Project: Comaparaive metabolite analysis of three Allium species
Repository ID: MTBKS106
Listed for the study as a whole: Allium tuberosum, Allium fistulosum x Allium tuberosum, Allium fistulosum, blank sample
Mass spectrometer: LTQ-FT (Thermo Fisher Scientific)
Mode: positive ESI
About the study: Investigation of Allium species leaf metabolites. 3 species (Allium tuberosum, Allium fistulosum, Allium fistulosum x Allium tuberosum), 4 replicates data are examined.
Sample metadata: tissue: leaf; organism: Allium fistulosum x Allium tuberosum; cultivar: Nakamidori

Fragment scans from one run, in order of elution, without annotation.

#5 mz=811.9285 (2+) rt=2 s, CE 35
666.279 12
680.455 63
722.801 10
723.512 7
736.768 100
737.426 44
738.040 8
788.596 20
793.718 8
802.214 7
1164.583 7
1165.550 17
1166.560 9
1222.569 7

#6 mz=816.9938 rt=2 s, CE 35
242.148 8
244.059 6
344.005 6
345.989 16
348.073 9
437.999 31
439.162 12
439.985 100
441.095 23
442.003 43
457.724 5
533.857 15
535.858 7
619.155 7

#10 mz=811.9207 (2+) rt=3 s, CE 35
666.273 10
667.037 8
680.411 66
722.856 14
728.228 6
736.774 100
737.522 41
788.615 26
793.690 11
1066.506 7
1164.507 8
1165.538 19
1166.563 8
1222.594 10

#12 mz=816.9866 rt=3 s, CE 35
242.020 9
244.113 6
344.061 8
346.094 18
348.050 9
437.965 29
439.193 23
440.021 100
441.005 21
441.996 52
533.980 14
535.002 5
535.956 7
619.127 6

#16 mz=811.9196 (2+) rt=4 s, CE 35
666.266 11
680.243 45
681.056 16
723.020 16
736.445 15
737.086 100
738.016 9
788.502 21
793.741 9
802.607 7
1066.539 7
1164.625 7
1165.608 15
1222.586 7

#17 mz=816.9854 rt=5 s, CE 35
241.986 7
343.971 9
345.959 20
348.035 7
437.971 29
438.964 11
439.998 100
441.005 25
441.990 44
457.515 7
533.979 14
534.977 6
536.022 5
619.041 5

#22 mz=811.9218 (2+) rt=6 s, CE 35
666.245 12
680.247 45
681.033 18
722.970 15
736.792 100
737.496 40
788.524 20
793.612 9
802.114 10
1066.522 7
1164.646 10
1165.569 19
1166.564 6
1222.567 8

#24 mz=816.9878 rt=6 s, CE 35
242.187 8
244.107 5
343.940 9
346.030 20
347.986 7
437.961 33
439.123 17
439.959 100
441.022 24
442.007 50
457.540 6
533.966 13
536.000 8
619.108 6

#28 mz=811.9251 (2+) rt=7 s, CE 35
666.317 12
680.271 43
681.056 16
722.840 12
736.426 15
737.070 100
737.918 9
788.600 23
793.764 11
802.235 7
1066.578 6
1164.577 8
1165.590 15
1222.621 6

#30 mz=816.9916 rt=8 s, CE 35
242.028 7
244.141 6
344.059 6
346.010 16
347.966 8
437.927 32
439.148 19
439.983 100
440.991 27
442.016 48
532.986 4
534.031 17
536.067 6
618.840 6

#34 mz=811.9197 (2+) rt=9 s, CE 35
666.266 13
680.431 60
722.813 13
736.787 100
737.417 35
738.026 9
788.338 16
788.961 10
793.652 11
802.200 13
1066.547 7
1164.578 11
1165.532 19
1222.613 7

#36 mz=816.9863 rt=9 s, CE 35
242.078 8
244.150 4
343.995 8
345.953 17
348.021 9
437.969 27
439.148 12
439.992 100
441.028 19
441.998 47
457.071 4
533.942 13
535.927 4
619.129 5
